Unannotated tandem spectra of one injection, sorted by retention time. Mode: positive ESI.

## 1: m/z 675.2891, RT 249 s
| m/z | rel. int. |
|---|---|
| 210.1102 | 3 |
| 215.1406 | 3 |
| 247.1441 | 6 |
| 277.2101 | 4 |
| 368.2255 | 3 |
| 387.0096 | 3 |
| 387.1486 | 4 |
| 402.1699 | 4 |
| 419.1945 | 4 |
| 423.0870 | 4 |
| 486.4698 | 3 |
| 490.1996 | 8 |
| 491.2121 | 4 |
| 502.2815 | 4 |
| 566.2280 | 5 |
| 629.2537 | 4 |
| 673.2792 | 4 |
| 675.2883 | 100 |

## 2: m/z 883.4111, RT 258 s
| m/z | rel. int. |
|---|---|
| 137.0621 | 11 |
| 201.0527 | 9 |
| 250.1450 | 11 |
| 291.0617 | 8 |
| 298.1105 | 10 |
| 315.1311 | 13 |
| 323.0909 | 86 |
| 324.0937 | 16 |
| 422.1570 | 22 |
| 439.1871 | 35 |
| 440.1785 | 10 |
| 493.2028 | 14 |
| 589.2564 | 22 |
| 615.2443 | 13 |
| 616.2324 | 9 |
| 617.2472 | 100 |
| 618.2480 | 37 |
| 619.2541 | 12 |

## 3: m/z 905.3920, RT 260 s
| m/z | rel. int. |
|---|---|
| 107.0513 | 7 |
| 216.1319 | 6 |
| 231.1080 | 5 |
| 260.1365 | 7 |
| 296.1297 | 5 |
| 367.1078 | 6 |
| 500.2568 | 6 |
| 579.2807 | 7 |
| 612.2378 | 7 |
| 627.3500 | 8 |
| 671.6825 | 6 |
| 681.6270 | 6 |
| 777.3878 | 8 |
| 846.7531 | 6 |
| 902.3688 | 6 |
| 903.3675 | 21 |
| 903.4160 | 13 |
| 905.3960 | 100 |

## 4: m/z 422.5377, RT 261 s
| m/z | rel. int. |
|---|---|
| 131.0046 | 100 |
| 143.0892 | 67 |
| 149.0117 | 73 |
| 165.0533 | 59 |
| 167.0203 | 47 |
| 195.1251 | 61 |
| 202.0864 | 44 |
| 231.1705 | 49 |
| 247.1756 | 50 |
| 251.1793 | 49 |
| 259.1448 | 43 |
| 311.1506 | 55 |
| 312.9607 | 51 |
| 345.2158 | 46 |
| 349.2039 | 43 |
| 360.2362 | 47 |
| 393.9701 | 55 |
| 420.2657 | 79 |

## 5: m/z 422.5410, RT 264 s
| m/z | rel. int. |
|---|---|
| 121.0664 | 66 |
| 137.0612 | 95 |
| 149.0121 | 77 |
| 161.1341 | 70 |
| 167.0230 | 87 |
| 180.0979 | 72 |
| 183.1228 | 81 |
| 185.1314 | 63 |
| 193.0997 | 60 |
| 193.1229 | 95 |
| 194.0755 | 69 |
| 197.1283 | 65 |
| 211.1077 | 64 |
| 211.1504 | 100 |
| 228.1733 | 64 |
| 233.1626 | 68 |
| 241.1589 | 63 |
| 353.2437 | 63 |

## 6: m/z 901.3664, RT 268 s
| m/z | rel. int. |
|---|---|
| 129.1040 | 6 |
| 175.0717 | 4 |
| 216.0927 | 4 |
| 255.1764 | 5 |
| 287.0891 | 3 |
| 295.1327 | 5 |
| 351.2204 | 3 |
| 391.1810 | 4 |
| 430.0173 | 4 |
| 447.2672 | 3 |
| 454.2782 | 4 |
| 621.2922 | 3 |
| 792.7234 | 3 |
| 811.2738 | 4 |
| 888.4532 | 4 |
| 898.4247 | 4 |
| 899.3512 | 9 |
| 901.3640 | 100 |

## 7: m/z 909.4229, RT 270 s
| m/z | rel. int. |
|---|---|
| 84.0759 | 3 |
| 91.0561 | 5 |
| 101.0747 | 3 |
| 129.0623 | 5 |
| 158.0892 | 4 |
| 185.0933 | 3 |
| 196.0825 | 3 |
| 347.8138 | 3 |
| 359.2916 | 3 |
| 423.1888 | 3 |
| 610.2415 | 3 |
| 617.3288 | 4 |
| 643.2592 | 6 |
| 644.2807 | 6 |
| 858.3810 | 4 |
| 906.4017 | 4 |
| 907.4128 | 11 |
| 909.4252 | 100 |

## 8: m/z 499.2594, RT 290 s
| m/z | rel. int. |
|---|---|
| 196.1118 | 19 |
| 210.1273 | 100 |
| 211.1305 | 13 |
| 499.2561 | 8 |

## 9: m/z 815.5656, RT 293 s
| m/z | rel. int. |
|---|---|
| 195.1378 | 5 |
| 245.1532 | 13 |
| 271.1687 | 14 |
| 297.1860 | 5 |
| 319.2396 | 5 |
| 335.2354 | 20 |
| 336.2424 | 5 |
| 337.2525 | 12 |
| 353.2471 | 60 |
| 354.2495 | 17 |
| 355.2624 | 100 |
| 356.2647 | 19 |
| 371.2582 | 33 |
| 372.2601 | 8 |
| 373.2734 | 59 |
| 374.2748 | 13 |
| 389.2664 | 19 |
| 409.1588 | 5 |

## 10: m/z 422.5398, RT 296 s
| m/z | rel. int. |
|---|---|
| 100.9986 | 41 |
| 103.1000 | 37 |
| 130.9975 | 51 |
| 133.1100 | 40 |
| 135.1212 | 58 |
| 145.1093 | 48 |
| 149.0067 | 47 |
| 167.0237 | 69 |
| 169.1025 | 39 |
| 171.1126 | 39 |
| 184.9866 | 34 |
| 185.0332 | 100 |
| 274.9383 | 42 |
| 284.9077 | 41 |
| 353.2468 | 100 |
| 370.0179 | 38 |
| 371.2592 | 55 |
| 405.3086 | 44 |

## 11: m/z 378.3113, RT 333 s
| m/z | rel. int. |
|---|---|
| 95.0633 | 6 |
| 101.0579 | 4 |
| 305.2953 | 100 |
| 306.2993 | 25 |
| 315.2778 | 5 |
| 332.3038 | 53 |
| 333.3036 | 9 |
| 334.3210 | 28 |
| 378.3115 | 35 |

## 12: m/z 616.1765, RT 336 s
| m/z | rel. int. |
|---|---|
| 84.0833 | 8 |
| 131.0358 | 8 |
| 146.0550 | 7 |
| 158.0575 | 7 |
| 181.1079 | 7 |
| 189.0158 | 7 |
| 211.1065 | 8 |
| 390.1767 | 9 |
| 401.1295 | 7 |
| 523.2922 | 12 |
| 555.1750 | 8 |
| 557.1643 | 43 |
| 558.1595 | 14 |
| 582.3444 | 7 |
| 614.1784 | 9 |
| 614.2733 | 8 |
| 614.4034 | 10 |
| 616.1761 | 100 |

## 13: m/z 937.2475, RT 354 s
| m/z | rel. int. |
|---|---|
| 110.0691 | 8 |
| 129.1060 | 8 |
| 186.0909 | 9 |
| 187.0732 | 6 |
| 187.1083 | 100 |
| 188.1113 | 13 |
| 191.1202 | 9 |
| 200.1403 | 7 |
| 271.1056 | 6 |
| 298.1425 | 10 |
| 414.2036 | 16 |
| 457.2313 | 6 |
| 468.2217 | 8 |
| 485.2341 | 18 |
| 486.2529 | 7 |
| 516.2474 | 6 |
| 570.2784 | 8 |
| 687.3153 | 6 |

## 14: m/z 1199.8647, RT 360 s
| m/z | rel. int. |
|---|---|
| 413.2659 | 8 |
| 415.2801 | 100 |
| 416.2832 | 40 |
| 433.2945 | 39 |
| 434.2939 | 9 |
| 473.2346 | 8 |
| 807.5881 | 16 |
| 808.5711 | 6 |

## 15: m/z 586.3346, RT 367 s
| m/z | rel. int. |
|---|---|
| 84.0824 | 14 |
| 145.0631 | 18 |
| 146.0570 | 10 |
| 147.0661 | 9 |
| 184.0380 | 11 |
| 207.0795 | 9 |
| 243.0243 | 12 |
| 252.2690 | 100 |
| 253.2711 | 19 |
| 270.2804 | 16 |
| 271.2816 | 9 |
| 286.0648 | 22 |
| 296.2432 | 11 |
| 332.2335 | 11 |
| 350.2438 | 16 |
| 413.3051 | 9 |
| 483.3582 | 11 |
| 495.2946 | 11 |

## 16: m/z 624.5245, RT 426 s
| m/z | rel. int. |
|---|---|
| 323.2551 | 74 |
| 324.2587 | 15 |
| 477.9901 | 5 |
| 540.0059 | 12 |
| 622.0287 | 100 |

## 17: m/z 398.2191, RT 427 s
| m/z | rel. int. |
|---|---|
| 149.0122 | 24 |
| 158.9944 | 35 |
| 170.9948 | 33 |
| 171.0075 | 30 |
| 171.0265 | 22 |
| 174.9925 | 54 |
| 185.0083 | 45 |
| 189.0049 | 100 |
| 191.0011 | 27 |
| 199.0240 | 47 |
| 203.0241 | 30 |
| 213.0416 | 21 |
| 215.0561 | 35 |
| 335.1670 | 35 |
| 337.1787 | 51 |
| 339.2185 | 32 |
| 355.1913 | 87 |
| 357.2292 | 24 |

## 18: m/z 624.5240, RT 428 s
| m/z | rel. int. |
|---|---|
| 477.9896 | 5 |
| 540.0063 | 14 |
| 622.0287 | 100 |

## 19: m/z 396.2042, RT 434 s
| m/z | rel. int. |
|---|---|
| 131.0014 | 25 |
| 169.0500 | 28 |
| 173.0102 | 48 |
| 174.9921 | 42 |
| 177.0054 | 39 |
| 185.0104 | 46 |
| 187.0267 | 44 |
| 189.0072 | 56 |
| 201.0428 | 27 |
| 203.0197 | 54 |
| 215.0573 | 100 |
| 217.0543 | 27 |
| 284.0901 | 53 |
| 286.0939 | 23 |
| 298.1058 | 22 |
| 371.1891 | 74 |
| 373.1875 | 44 |
| 373.2280 | 33 |

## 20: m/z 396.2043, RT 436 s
| m/z | rel. int. |
|---|---|
| 170.9933 | 29 |
| 173.0117 | 50 |
| 174.9914 | 29 |
| 177.0091 | 37 |
| 187.0257 | 50 |
| 189.0027 | 48 |
| 191.0207 | 49 |
| 201.0451 | 28 |
| 203.0217 | 46 |
| 205.0167 | 40 |
| 215.0578 | 85 |
| 271.0838 | 33 |
| 284.0906 | 100 |
| 297.1004 | 31 |
| 371.1874 | 91 |
| 372.1927 | 39 |
| 373.1870 | 35 |
| 373.2316 | 33 |

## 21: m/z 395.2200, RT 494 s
| m/z | rel. int. |
|---|---|
| 116.9812 | 17 |
| 142.9999 | 19 |
| 148.9621 | 20 |
| 156.9786 | 18 |
| 167.0378 | 15 |
| 170.9949 | 24 |
| 173.0101 | 32 |
| 174.9899 | 100 |
| 176.9860 | 19 |
| 177.0068 | 39 |
| 181.0542 | 22 |
| 185.0102 | 21 |
| 187.0059 | 15 |
| 189.0060 | 57 |
| 191.0199 | 26 |
| 199.0236 | 28 |
| 203.0180 | 18 |
| 367.1964 | 18 |

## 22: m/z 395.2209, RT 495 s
| m/z | rel. int. |
|---|---|
| 116.9778 | 21 |
| 134.9956 | 24 |
| 143.0024 | 22 |
| 145.0151 | 24 |
| 148.9618 | 31 |
| 149.0089 | 26 |
| 158.9956 | 34 |
| 170.9941 | 32 |
| 173.0094 | 22 |
| 174.9914 | 87 |
| 176.9896 | 26 |
| 185.0125 | 29 |
| 189.0063 | 100 |
| 191.0008 | 34 |
| 203.0216 | 28 |
| 209.0826 | 20 |
| 313.1695 | 31 |
| 367.2012 | 19 |

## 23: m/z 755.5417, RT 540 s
| m/z | rel. int. |
|---|---|
| 175.1356 | 66 |
| 186.1211 | 44 |
| 208.9143 | 45 |
| 232.1166 | 39 |
| 244.1813 | 47 |
| 284.8135 | 41 |
| 313.1871 | 43 |
| 325.0273 | 41 |
| 331.2086 | 48 |
| 351.1464 | 42 |
| 389.2527 | 55 |
| 447.2870 | 100 |
| 448.2957 | 94 |
| 563.3674 | 75 |
| 564.3936 | 89 |
| 621.4145 | 63 |
| 735.4954 | 44 |
| 737.4944 | 63 |

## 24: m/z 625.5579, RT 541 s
| m/z | rel. int. |
|---|---|
| 353.9562 | 5 |
| 393.9669 | 6 |
| 475.9977 | 4 |
| 477.9904 | 8 |
| 540.0094 | 16 |
| 541.0090 | 9 |
| 558.0153 | 6 |
| 622.0295 | 100 |
| 623.0338 | 98 |
| 624.0336 | 16 |

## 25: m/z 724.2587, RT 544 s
| m/z | rel. int. |
|---|---|
| 667.1980 | 4 |
| 669.1929 | 4 |
| 683.2319 | 100 |
| 684.2387 | 34 |
| 685.2314 | 41 |
| 686.2338 | 10 |

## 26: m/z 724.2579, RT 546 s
| m/z | rel. int. |
|---|---|
| 133.0865 | 4 |
| 155.0698 | 4 |
| 433.1090 | 5 |
| 667.2015 | 13 |
| 683.2342 | 100 |
| 684.2344 | 31 |
| 685.2257 | 43 |
| 686.2349 | 15 |

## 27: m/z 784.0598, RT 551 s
| m/z | rel. int. |
|---|---|
| 115.0789 | 38 |
| 175.1333 | 79 |
| 176.1375 | 75 |
| 184.0711 | 35 |
| 233.1741 | 77 |
| 284.8192 | 38 |
| 291.2196 | 35 |
| 331.2067 | 47 |
| 389.2521 | 85 |
| 429.2829 | 46 |
| 445.2819 | 38 |
| 447.2939 | 100 |
| 505.3343 | 82 |
| 563.3804 | 71 |
| 621.4194 | 79 |
| 679.4637 | 39 |
| 680.4648 | 86 |
| 737.5167 | 34 |

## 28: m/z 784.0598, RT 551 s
| m/z | rel. int. |
|---|---|
| 99.0900 | 27 |
| 115.0797 | 40 |
| 116.0739 | 27 |
| 117.0903 | 69 |
| 133.0898 | 39 |
| 175.1329 | 43 |
| 186.1217 | 33 |
| 233.1750 | 40 |
| 389.2463 | 80 |
| 429.2780 | 32 |
| 434.0363 | 28 |
| 447.2943 | 100 |
| 505.3355 | 56 |
| 563.3806 | 52 |
| 621.4191 | 73 |
| 622.4244 | 39 |
| 679.4626 | 48 |
| 737.4875 | 50 |

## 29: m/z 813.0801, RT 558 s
| m/z | rel. int. |
|---|---|
| 115.0811 | 56 |
| 157.1241 | 43 |
| 161.0250 | 33 |
| 186.1232 | 48 |
| 233.1718 | 40 |
| 291.2102 | 41 |
| 313.1996 | 34 |
| 371.2371 | 71 |
| 389.2481 | 79 |
| 397.9431 | 32 |
| 505.3423 | 52 |
| 563.3914 | 45 |
| 564.3818 | 43 |
| 621.4144 | 100 |
| 679.4621 | 71 |
| 680.4629 | 44 |
| 782.5273 | 35 |
| 795.5620 | 40 |

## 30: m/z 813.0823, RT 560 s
| m/z | rel. int. |
|---|---|
| 99.0821 | 22 |
| 117.0906 | 56 |
| 157.1208 | 62 |
| 175.1331 | 55 |
| 233.1753 | 26 |
| 284.8172 | 25 |
| 331.2089 | 26 |
| 389.2518 | 27 |
| 447.2950 | 26 |
| 505.3387 | 100 |
| 563.3793 | 38 |
| 621.4254 | 27 |
| 622.4243 | 33 |
| 679.4735 | 47 |
| 680.4659 | 22 |
| 737.5070 | 33 |
| 738.5088 | 26 |
| 795.5479 | 26 |

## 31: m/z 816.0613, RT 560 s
| m/z | rel. int. |
|---|---|
| 159.1395 | 4 |
| 175.1332 | 8 |
| 233.1704 | 8 |
| 284.8176 | 4 |
| 389.2458 | 7 |
| 429.2859 | 6 |
| 447.3027 | 11 |
| 461.2638 | 5 |
| 505.3348 | 16 |
| 563.3771 | 8 |
| 621.4193 | 9 |
| 679.4604 | 9 |
| 680.4679 | 4 |
| 737.5167 | 8 |
| 738.4976 | 4 |
| 795.5502 | 7 |
| 814.5496 | 5 |
| 816.0609 | 100 |

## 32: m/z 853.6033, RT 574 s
| m/z | rel. int. |
|---|---|
| 117.0922 | 35 |
| 175.1333 | 100 |
| 215.1451 | 40 |
| 233.1752 | 63 |
| 291.2174 | 30 |
| 371.2433 | 23 |
| 438.2881 | 26 |
| 447.2925 | 24 |
| 505.3340 | 27 |
| 525.3430 | 24 |
| 563.3738 | 27 |
| 612.3988 | 24 |
| 641.4354 | 29 |
| 670.4575 | 23 |
| 679.4659 | 26 |
| 699.4695 | 22 |
| 787.0446 | 24 |
| 795.5476 | 28 |

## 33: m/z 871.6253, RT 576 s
| m/z | rel. int. |
|---|---|
| 117.0901 | 44 |
| 175.1330 | 93 |
| 233.1748 | 68 |
| 244.1683 | 31 |
| 255.1562 | 29 |
| 377.2566 | 27 |
| 389.2484 | 42 |
| 447.2997 | 100 |
| 505.3266 | 80 |
| 506.3567 | 29 |
| 563.3800 | 60 |
| 621.4188 | 89 |
| 663.4551 | 29 |
| 679.4503 | 36 |
| 737.4979 | 67 |
| 738.5132 | 41 |
| 846.0663 | 33 |
| 853.5904 | 44 |

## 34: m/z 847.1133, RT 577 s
| m/z | rel. int. |
|---|---|
| 115.0734 | 17 |
| 117.0937 | 30 |
| 157.1237 | 19 |
| 175.1330 | 43 |
| 186.1212 | 16 |
| 233.1748 | 100 |
| 291.2147 | 37 |
| 389.2522 | 16 |
| 447.2922 | 31 |
| 505.3408 | 39 |
| 554.3683 | 16 |
| 563.3864 | 34 |
| 621.4191 | 23 |
| 641.4340 | 22 |
| 641.9230 | 17 |
| 679.4637 | 21 |
| 737.5066 | 29 |
| 845.0856 | 18 |

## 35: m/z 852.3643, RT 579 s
| m/z | rel. int. |
|---|---|
| 117.0910 | 83 |
| 175.1327 | 98 |
| 233.1777 | 100 |
| 438.2879 | 52 |
| 447.2939 | 52 |
| 467.3072 | 55 |
| 496.3345 | 43 |
| 505.3329 | 74 |
| 554.3726 | 51 |
| 563.3798 | 78 |
| 583.8990 | 66 |
| 621.4254 | 44 |
| 641.4358 | 39 |
| 670.4537 | 40 |
| 699.4771 | 42 |
| 699.9758 | 46 |
| 737.5137 | 43 |
| 795.5475 | 40 |

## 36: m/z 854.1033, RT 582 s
| m/z | rel. int. |
|---|---|
| 117.0914 | 90 |
| 157.1238 | 47 |
| 175.1340 | 100 |
| 186.1225 | 53 |
| 233.1768 | 96 |
| 291.2184 | 52 |
| 447.2891 | 61 |
| 467.3027 | 59 |
| 467.8171 | 46 |
| 474.3112 | 56 |
| 505.3310 | 68 |
| 525.3551 | 67 |
| 621.4185 | 98 |
| 641.4277 | 73 |
| 670.4590 | 69 |
| 670.9526 | 54 |
| 679.4608 | 67 |
| 737.5007 | 49 |

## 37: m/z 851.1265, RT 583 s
| m/z | rel. int. |
|---|---|
| 115.0751 | 41 |
| 117.0927 | 100 |
| 175.1338 | 77 |
| 186.1240 | 36 |
| 215.1455 | 44 |
| 233.1753 | 95 |
| 447.2931 | 40 |
| 467.3088 | 42 |
| 505.3351 | 66 |
| 563.3693 | 40 |
| 583.3964 | 56 |
| 612.4227 | 37 |
| 621.4235 | 58 |
| 641.4335 | 38 |
| 670.4619 | 39 |
| 679.4638 | 35 |
| 737.5040 | 52 |
| 795.5454 | 58 |

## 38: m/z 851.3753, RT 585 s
| m/z | rel. int. |
|---|---|
| 117.0922 | 63 |
| 175.1326 | 100 |
| 215.1444 | 34 |
| 233.1745 | 89 |
| 371.2420 | 32 |
| 409.2671 | 47 |
| 438.2883 | 32 |
| 447.2937 | 57 |
| 467.3082 | 33 |
| 496.3313 | 40 |
| 505.3362 | 50 |
| 563.3766 | 45 |
| 621.4200 | 49 |
| 641.4324 | 41 |
| 670.4567 | 38 |
| 679.4587 | 55 |
| 737.4993 | 59 |
| 795.5430 | 38 |

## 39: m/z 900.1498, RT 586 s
| m/z | rel. int. |
|---|---|
| 117.0920 | 46 |
| 175.1338 | 100 |
| 233.1743 | 54 |
| 291.2163 | 87 |
| 371.2383 | 45 |
| 389.2478 | 67 |
| 447.2911 | 83 |
| 505.3402 | 85 |
| 564.3782 | 47 |
| 621.4091 | 94 |
| 661.4636 | 32 |
| 679.4598 | 95 |
| 680.4797 | 41 |
| 737.5031 | 76 |
| 795.5377 | 68 |
| 853.5809 | 46 |
| 854.5844 | 36 |
| 855.1061 | 39 |

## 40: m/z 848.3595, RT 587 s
| m/z | rel. int. |
|---|---|
| 115.0758 | 32 |
| 117.0928 | 44 |
| 157.1234 | 43 |
| 175.1335 | 77 |
| 186.1254 | 25 |
| 233.1741 | 100 |
| 291.2150 | 47 |
| 389.2515 | 36 |
| 429.2774 | 30 |
| 505.3327 | 35 |
| 554.3743 | 37 |
| 563.3774 | 56 |
| 612.4093 | 30 |
| 621.4216 | 62 |
| 670.4518 | 37 |
| 679.4591 | 46 |
| 737.4979 | 37 |
| 795.5423 | 49 |

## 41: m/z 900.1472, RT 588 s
| m/z | rel. int. |
|---|---|
| 117.0914 | 43 |
| 175.1360 | 70 |
| 233.1762 | 63 |
| 251.1852 | 33 |
| 291.2159 | 44 |
| 371.2350 | 28 |
| 389.2487 | 83 |
| 447.2917 | 69 |
| 505.3376 | 77 |
| 563.3807 | 100 |
| 564.3789 | 34 |
| 621.4154 | 75 |
| 679.4590 | 85 |
| 737.4976 | 67 |
| 795.5408 | 62 |
| 796.5443 | 30 |
| 853.5956 | 46 |
| 854.6013 | 29 |

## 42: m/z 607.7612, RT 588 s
| m/z | rel. int. |
|---|---|
| 175.1301 | 25 |
| 331.2133 | 27 |
| 380.7442 | 20 |
| 389.2514 | 76 |
| 390.2513 | 34 |
| 409.2662 | 21 |
| 409.7736 | 27 |
| 438.2853 | 43 |
| 447.2929 | 100 |
| 448.3030 | 27 |
| 467.3140 | 26 |
| 467.7997 | 27 |
| 492.6658 | 23 |
| 503.3143 | 29 |
| 505.3342 | 91 |
| 525.8472 | 27 |
| 563.3789 | 49 |
| 564.3718 | 23 |

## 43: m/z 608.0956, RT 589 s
| m/z | rel. int. |
|---|---|
| 117.0927 | 33 |
| 233.1806 | 53 |
| 313.2074 | 28 |
| 331.2028 | 36 |
| 350.2179 | 27 |
| 371.2353 | 34 |
| 389.2588 | 65 |
| 390.2535 | 30 |
| 409.2663 | 41 |
| 438.2889 | 39 |
| 447.2945 | 80 |
| 448.2928 | 48 |
| 505.3343 | 100 |
| 506.3459 | 58 |
| 563.3729 | 37 |
| 564.3798 | 33 |
| 574.3851 | 26 |
| 605.4148 | 31 |

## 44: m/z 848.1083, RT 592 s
| m/z | rel. int. |
|---|---|
| 117.0933 | 88 |
| 157.1229 | 62 |
| 175.1343 | 100 |
| 186.1249 | 26 |
| 233.1735 | 96 |
| 291.2172 | 39 |
| 389.2525 | 41 |
| 447.2948 | 47 |
| 467.3030 | 29 |
| 496.3273 | 38 |
| 505.3359 | 37 |
| 525.3535 | 33 |
| 554.3723 | 28 |
| 563.3766 | 44 |
| 621.4153 | 49 |
| 679.4700 | 44 |
| 737.4915 | 27 |
| 795.5505 | 51 |

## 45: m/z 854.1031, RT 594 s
| m/z | rel. int. |
|---|---|
| 117.0921 | 94 |
| 175.1336 | 95 |
| 233.1765 | 100 |
| 291.2180 | 55 |
| 380.2462 | 60 |
| 389.2532 | 56 |
| 447.2949 | 62 |
| 467.3048 | 53 |
| 496.3307 | 64 |
| 505.3367 | 51 |
| 525.3506 | 56 |
| 583.3962 | 69 |
| 583.8998 | 55 |
| 612.4160 | 51 |
| 621.4202 | 61 |
| 699.4770 | 53 |
| 737.5038 | 65 |
| 795.5486 | 61 |

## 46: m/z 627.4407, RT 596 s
| m/z | rel. int. |
|---|---|
| 140.0734 | 31 |
| 216.1514 | 27 |
| 316.9491 | 24 |
| 389.2502 | 83 |
| 390.2526 | 53 |
| 409.2730 | 56 |
| 447.2933 | 100 |
| 467.3050 | 65 |
| 505.3350 | 87 |
| 526.3426 | 29 |
| 561.3673 | 26 |
| 563.3751 | 38 |
| 564.3794 | 31 |
| 612.4069 | 29 |
| 621.4178 | 66 |
| 622.4401 | 27 |
| 624.0359 | 89 |
| 625.0388 | 39 |

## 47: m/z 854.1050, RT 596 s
| m/z | rel. int. |
|---|---|
| 117.0913 | 67 |
| 157.1242 | 35 |
| 175.1325 | 100 |
| 233.1743 | 72 |
| 291.2157 | 34 |
| 438.2878 | 54 |
| 447.2939 | 49 |
| 496.3336 | 40 |
| 505.3363 | 51 |
| 554.3726 | 54 |
| 563.3753 | 83 |
| 583.3940 | 45 |
| 612.4153 | 39 |
| 621.4243 | 42 |
| 642.4345 | 37 |
| 679.4627 | 54 |
| 737.4968 | 47 |
| 795.5477 | 52 |

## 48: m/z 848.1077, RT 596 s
| m/z | rel. int. |
|---|---|
| 115.0769 | 40 |
| 117.0919 | 77 |
| 157.1249 | 22 |
| 175.1330 | 100 |
| 186.1236 | 19 |
| 215.1484 | 30 |
| 233.1749 | 79 |
| 234.1768 | 24 |
| 291.2179 | 36 |
| 447.2944 | 30 |
| 505.3368 | 39 |
| 554.8703 | 21 |
| 563.3770 | 23 |
| 612.4197 | 21 |
| 621.4158 | 23 |
| 679.4607 | 22 |
| 737.5020 | 42 |
| 795.5391 | 23 |

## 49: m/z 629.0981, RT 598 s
| m/z | rel. int. |
|---|---|
| 162.0509 | 12 |
| 329.1983 | 7 |
| 351.7303 | 8 |
| 380.2360 | 8 |
| 389.2542 | 29 |
| 390.2778 | 9 |
| 438.2965 | 7 |
| 438.7894 | 11 |
| 447.2979 | 28 |
| 448.3026 | 8 |
| 467.8216 | 7 |
| 496.3251 | 11 |
| 505.3353 | 23 |
| 563.3795 | 34 |
| 564.3762 | 7 |
| 583.3911 | 9 |
| 621.4189 | 23 |
| 629.0926 | 100 |

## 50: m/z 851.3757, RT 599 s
| m/z | rel. int. |
|---|---|
| 117.0914 | 71 |
| 157.1240 | 56 |
| 175.1325 | 100 |
| 186.1249 | 81 |
| 233.1753 | 83 |
| 291.2173 | 60 |
| 447.2968 | 56 |
| 496.3297 | 55 |
| 505.3355 | 58 |
| 525.3519 | 50 |
| 554.3747 | 43 |
| 583.3892 | 63 |
| 612.4108 | 57 |
| 621.4201 | 60 |
| 641.4316 | 46 |
| 679.4620 | 51 |
| 737.5092 | 69 |
| 795.5458 | 48 |

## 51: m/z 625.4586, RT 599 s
| m/z | rel. int. |
|---|---|
| 475.9974 | 5 |
| 477.9899 | 7 |
| 540.0052 | 10 |
| 541.0087 | 4 |
| 558.0201 | 4 |
| 622.0291 | 100 |
| 623.0342 | 46 |

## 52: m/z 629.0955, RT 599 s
| m/z | rel. int. |
|---|---|
| 101.0696 | 7 |
| 313.2040 | 10 |
| 331.2091 | 9 |
| 389.2523 | 11 |
| 409.2612 | 32 |
| 409.7785 | 10 |
| 438.2955 | 16 |
| 438.7866 | 13 |
| 447.2911 | 18 |
| 467.3032 | 20 |
| 505.3357 | 30 |
| 554.3770 | 8 |
| 563.3732 | 14 |
| 611.3943 | 7 |
| 612.4117 | 8 |
| 621.4235 | 14 |
| 622.4304 | 12 |
| 629.0906 | 100 |

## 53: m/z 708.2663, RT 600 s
| m/z | rel. int. |
|---|---|
| 651.2075 | 14 |
| 667.2380 | 100 |
| 667.7416 | 11 |
| 668.2399 | 50 |
| 668.7381 | 9 |
| 669.2372 | 61 |
| 670.2407 | 11 |
| 671.2302 | 7 |
| 685.2463 | 13 |
| 686.2526 | 4 |
| 687.2410 | 6 |
| 708.2712 | 5 |

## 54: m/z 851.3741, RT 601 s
| m/z | rel. int. |
|---|---|
| 117.0931 | 43 |
| 157.1230 | 42 |
| 175.1331 | 65 |
| 186.1233 | 41 |
| 233.1773 | 100 |
| 389.2539 | 33 |
| 438.2887 | 45 |
| 447.2928 | 61 |
| 505.3329 | 35 |
| 554.3718 | 49 |
| 583.3857 | 40 |
| 621.4171 | 40 |
| 641.4365 | 42 |
| 670.4548 | 37 |
| 679.4582 | 38 |
| 728.4975 | 47 |
| 737.5051 | 56 |
| 795.5446 | 67 |

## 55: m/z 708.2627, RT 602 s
| m/z | rel. int. |
|---|---|
| 90.9669 | 6 |
| 175.1339 | 13 |
| 186.1226 | 7 |
| 276.1887 | 9 |
| 345.0949 | 7 |
| 371.1708 | 6 |
| 389.2529 | 11 |
| 433.1190 | 7 |
| 471.3442 | 10 |
| 578.5090 | 6 |
| 651.2172 | 14 |
| 667.2382 | 100 |
| 668.2458 | 27 |
| 669.2332 | 57 |
| 670.2368 | 21 |
| 685.2520 | 10 |
| 706.2914 | 7 |
| 706.5056 | 7 |

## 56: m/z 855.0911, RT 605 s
| m/z | rel. int. |
|---|---|
| 117.0922 | 40 |
| 175.1326 | 43 |
| 233.1757 | 36 |
| 409.2664 | 36 |
| 447.2924 | 41 |
| 467.3073 | 33 |
| 496.3297 | 33 |
| 505.3381 | 33 |
| 525.3543 | 33 |
| 554.3746 | 41 |
| 583.3948 | 38 |
| 612.4159 | 37 |
| 641.4304 | 38 |
| 670.4527 | 37 |
| 737.5045 | 42 |
| 758.0182 | 34 |
| 853.5907 | 32 |
| 855.0892 | 100 |

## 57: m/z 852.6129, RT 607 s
| m/z | rel. int. |
|---|---|
| 117.0920 | 84 |
| 175.1324 | 100 |
| 186.1224 | 59 |
| 233.1755 | 85 |
| 291.2160 | 52 |
| 389.2504 | 42 |
| 447.2907 | 44 |
| 493.3240 | 45 |
| 496.3286 | 41 |
| 505.3369 | 45 |
| 525.3530 | 43 |
| 563.3767 | 52 |
| 583.3925 | 52 |
| 621.4231 | 56 |
| 641.4319 | 40 |
| 670.4586 | 41 |
| 679.4596 | 49 |
| 795.5469 | 47 |

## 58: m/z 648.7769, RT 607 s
| m/z | rel. int. |
|---|---|
| 117.0896 | 13 |
| 343.2293 | 12 |
| 351.2240 | 20 |
| 389.2476 | 44 |
| 409.2615 | 20 |
| 438.2793 | 19 |
| 438.7893 | 12 |
| 447.2920 | 34 |
| 467.3036 | 15 |
| 467.8148 | 20 |
| 496.3278 | 14 |
| 496.8319 | 15 |
| 505.3452 | 25 |
| 563.3736 | 20 |
| 564.4172 | 15 |
| 603.4103 | 15 |
| 621.4302 | 19 |
| 648.7733 | 100 |

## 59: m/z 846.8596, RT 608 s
| m/z | rel. int. |
|---|---|
| 115.0778 | 43 |
| 117.0920 | 41 |
| 175.1332 | 100 |
| 233.1774 | 72 |
| 291.2188 | 36 |
| 349.2595 | 27 |
| 409.2645 | 20 |
| 429.2861 | 26 |
| 496.8277 | 21 |
| 505.3421 | 36 |
| 512.6743 | 22 |
| 563.3762 | 40 |
| 612.4196 | 29 |
| 621.4232 | 40 |
| 679.4669 | 44 |
| 728.5002 | 26 |
| 737.5085 | 24 |
| 795.5482 | 33 |

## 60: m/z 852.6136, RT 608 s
| m/z | rel. int. |
|---|---|
| 117.0904 | 100 |
| 175.1327 | 93 |
| 186.1230 | 54 |
| 233.1744 | 88 |
| 409.2663 | 53 |
| 438.2884 | 60 |
| 447.2960 | 56 |
| 496.3326 | 50 |
| 505.3381 | 59 |
| 525.3527 | 62 |
| 563.3781 | 55 |
| 583.3896 | 53 |
| 612.4150 | 68 |
| 621.4189 | 57 |
| 641.4338 | 66 |
| 679.4610 | 60 |
| 737.5038 | 64 |
| 795.5499 | 49 |

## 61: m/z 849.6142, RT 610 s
| m/z | rel. int. |
|---|---|
| 117.0922 | 49 |
| 175.1343 | 100 |
| 215.1467 | 36 |
| 233.1754 | 91 |
| 291.2177 | 30 |
| 389.2507 | 39 |
| 447.2921 | 41 |
| 467.3088 | 35 |
| 505.3355 | 60 |
| 525.3464 | 41 |
| 554.3729 | 41 |
| 563.3774 | 58 |
| 612.4178 | 36 |
| 621.4183 | 52 |
| 670.4526 | 32 |
| 679.4624 | 43 |
| 737.5037 | 62 |
| 795.5466 | 43 |

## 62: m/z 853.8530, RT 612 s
| m/z | rel. int. |
|---|---|
| 117.0917 | 91 |
| 175.1335 | 95 |
| 233.1739 | 100 |
| 389.2522 | 51 |
| 447.2920 | 82 |
| 496.3318 | 56 |
| 505.3356 | 65 |
| 525.3528 | 61 |
| 554.3745 | 49 |
| 563.3748 | 69 |
| 583.3922 | 58 |
| 612.4146 | 54 |
| 612.9193 | 51 |
| 621.4190 | 55 |
| 670.4548 | 56 |
| 737.5061 | 63 |
| 757.5191 | 50 |
| 795.5452 | 72 |

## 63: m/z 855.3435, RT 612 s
| m/z | rel. int. |
|---|---|
| 117.0904 | 36 |
| 409.2683 | 52 |
| 447.2939 | 41 |
| 473.9806 | 35 |
| 496.3329 | 53 |
| 505.3341 | 46 |
| 554.3707 | 46 |
| 563.3789 | 38 |
| 612.4127 | 40 |
| 612.9197 | 36 |
| 641.4351 | 47 |
| 679.4614 | 34 |
| 699.4742 | 45 |
| 737.5013 | 41 |
| 787.0464 | 34 |
| 795.5442 | 52 |
| 853.5944 | 38 |
| 855.3458 | 100 |

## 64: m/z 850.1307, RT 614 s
| m/z | rel. int. |
|---|---|
| 115.0766 | 36 |
| 117.0911 | 82 |
| 157.1222 | 37 |
| 175.1330 | 100 |
| 186.1241 | 41 |
| 233.1752 | 88 |
| 447.2960 | 64 |
| 467.3112 | 30 |
| 496.3268 | 34 |
| 505.3354 | 55 |
| 554.3725 | 52 |
| 563.3785 | 44 |
| 621.4196 | 65 |
| 670.9613 | 32 |
| 679.4615 | 49 |
| 699.4733 | 30 |
| 737.5074 | 45 |
| 795.5456 | 45 |

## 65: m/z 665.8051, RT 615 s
| m/z | rel. int. |
|---|---|
| 117.0943 | 21 |
| 255.1594 | 26 |
| 284.8132 | 36 |
| 389.2517 | 79 |
| 438.2888 | 44 |
| 447.2968 | 47 |
| 448.3038 | 34 |
| 467.8140 | 23 |
| 496.3311 | 30 |
| 505.3391 | 100 |
| 525.3578 | 23 |
| 554.3655 | 45 |
| 563.3804 | 53 |
| 603.4165 | 36 |
| 621.4155 | 32 |
| 622.0372 | 44 |
| 622.4252 | 33 |
| 663.4250 | 29 |

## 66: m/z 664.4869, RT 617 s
| m/z | rel. int. |
|---|---|
| 117.0892 | 72 |
| 136.0603 | 100 |
| 175.1329 | 45 |
| 233.1758 | 34 |
| 313.1955 | 25 |
| 371.2463 | 36 |
| 380.2414 | 45 |
| 389.2526 | 71 |
| 409.7636 | 24 |
| 438.7952 | 30 |
| 447.2959 | 82 |
| 467.3065 | 27 |
| 496.3348 | 55 |
| 505.3399 | 56 |
| 563.3748 | 97 |
| 621.4206 | 52 |
| 622.0283 | 25 |
| 662.4899 | 26 |

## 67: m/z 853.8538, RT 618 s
| m/z | rel. int. |
|---|---|
| 117.0909 | 76 |
| 175.1341 | 100 |
| 186.1240 | 62 |
| 233.1758 | 87 |
| 389.2520 | 60 |
| 409.2668 | 60 |
| 447.2949 | 85 |
| 467.3092 | 65 |
| 505.3383 | 61 |
| 525.3528 | 77 |
| 563.3792 | 58 |
| 612.4119 | 59 |
| 641.9379 | 54 |
| 670.4611 | 61 |
| 679.4622 | 63 |
| 728.5012 | 57 |
| 737.5052 | 57 |
| 795.5471 | 93 |

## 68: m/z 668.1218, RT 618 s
| m/z | rel. int. |
|---|---|
| 117.0921 | 13 |
| 197.1165 | 12 |
| 284.8117 | 14 |
| 313.2036 | 12 |
| 380.2345 | 12 |
| 389.2517 | 40 |
| 409.7657 | 13 |
| 447.2935 | 22 |
| 467.3068 | 25 |
| 496.3353 | 16 |
| 497.3617 | 12 |
| 505.3415 | 27 |
| 525.3584 | 16 |
| 526.3521 | 16 |
| 563.3755 | 16 |
| 621.4196 | 25 |
| 622.4226 | 13 |
| 668.1216 | 100 |

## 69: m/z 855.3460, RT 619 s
| m/z | rel. int. |
|---|---|
| 117.0921 | 52 |
| 186.1245 | 45 |
| 233.1739 | 48 |
| 409.2691 | 41 |
| 438.2872 | 48 |
| 467.3094 | 46 |
| 496.3306 | 48 |
| 505.3367 | 53 |
| 525.3488 | 71 |
| 554.3732 | 52 |
| 563.3801 | 52 |
| 583.3956 | 59 |
| 612.4136 | 62 |
| 641.4344 | 46 |
| 670.4580 | 52 |
| 795.5504 | 43 |
| 853.5886 | 46 |
| 855.3463 | 100 |

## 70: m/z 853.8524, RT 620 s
| m/z | rel. int. |
|---|---|
| 117.0918 | 54 |
| 175.1331 | 100 |
| 186.1240 | 66 |
| 233.1746 | 58 |
| 438.2876 | 60 |
| 447.2925 | 65 |
| 496.3275 | 48 |
| 505.3378 | 63 |
| 525.3505 | 52 |
| 563.3791 | 55 |
| 583.3913 | 57 |
| 612.4116 | 60 |
| 621.4185 | 45 |
| 641.4351 | 51 |
| 670.4532 | 47 |
| 679.4669 | 52 |
| 737.5016 | 45 |
| 795.5491 | 59 |

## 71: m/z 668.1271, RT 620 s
| m/z | rel. int. |
|---|---|
| 117.0937 | 16 |
| 175.1331 | 11 |
| 190.9098 | 8 |
| 292.2205 | 10 |
| 313.2047 | 8 |
| 380.2447 | 11 |
| 389.2450 | 10 |
| 409.2650 | 12 |
| 438.2857 | 18 |
| 447.3064 | 10 |
| 467.3069 | 20 |
| 496.8369 | 10 |
| 505.3392 | 16 |
| 554.8728 | 9 |
| 563.3750 | 9 |
| 583.3946 | 10 |
| 622.0273 | 12 |
| 668.1241 | 100 |

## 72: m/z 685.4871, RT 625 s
| m/z | rel. int. |
|---|---|
| 175.1341 | 48 |
| 190.9019 | 36 |
| 389.2509 | 99 |
| 438.2898 | 55 |
| 447.2890 | 96 |
| 467.3065 | 40 |
| 467.8092 | 82 |
| 496.3309 | 59 |
| 496.8282 | 61 |
| 505.3328 | 100 |
| 525.8590 | 33 |
| 554.3748 | 46 |
| 563.3754 | 66 |
| 612.4208 | 34 |
| 621.4188 | 56 |
| 670.4590 | 40 |
| 679.4739 | 91 |
| 680.4595 | 35 |

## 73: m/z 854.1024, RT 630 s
| m/z | rel. int. |
|---|---|
| 175.1335 | 100 |
| 186.1265 | 83 |
| 233.1752 | 80 |
| 409.2676 | 57 |
| 447.2926 | 71 |
| 496.3298 | 67 |
| 505.3360 | 95 |
| 525.3505 | 75 |
| 554.3714 | 70 |
| 563.3756 | 65 |
| 583.3947 | 80 |
| 583.8933 | 62 |
| 621.4160 | 85 |
| 670.4561 | 73 |
| 679.4606 | 57 |
| 699.9769 | 67 |
| 737.5048 | 60 |
| 795.5492 | 63 |

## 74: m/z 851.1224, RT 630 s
| m/z | rel. int. |
|---|---|
| 115.0751 | 43 |
| 117.0920 | 60 |
| 157.1230 | 46 |
| 175.1337 | 80 |
| 186.1222 | 45 |
| 233.1764 | 100 |
| 291.2191 | 47 |
| 389.2506 | 45 |
| 447.2959 | 65 |
| 505.3361 | 75 |
| 525.3514 | 42 |
| 563.3790 | 54 |
| 612.4137 | 49 |
| 621.4196 | 56 |
| 670.4627 | 44 |
| 679.4645 | 42 |
| 737.4981 | 52 |
| 795.5443 | 42 |

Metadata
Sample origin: Mus musculus
Instrument: impact
Study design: Mouse caecum tissue extracts were profiled by untargeted LC-MS/MS to study metabolites linked to intestinal FXR agonism and colon cancer. Runs include healthy caecum samples, colorectal cancer samples, solvent blanks, wash runs and standard mixes.
Extract: methanol-water (1:1)
Material: caecum tissue
Health: healthy
Method: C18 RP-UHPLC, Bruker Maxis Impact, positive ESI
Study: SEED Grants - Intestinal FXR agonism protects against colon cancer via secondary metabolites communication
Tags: SEED Grants, Mouse, GNPS, Metabolomics
Accession: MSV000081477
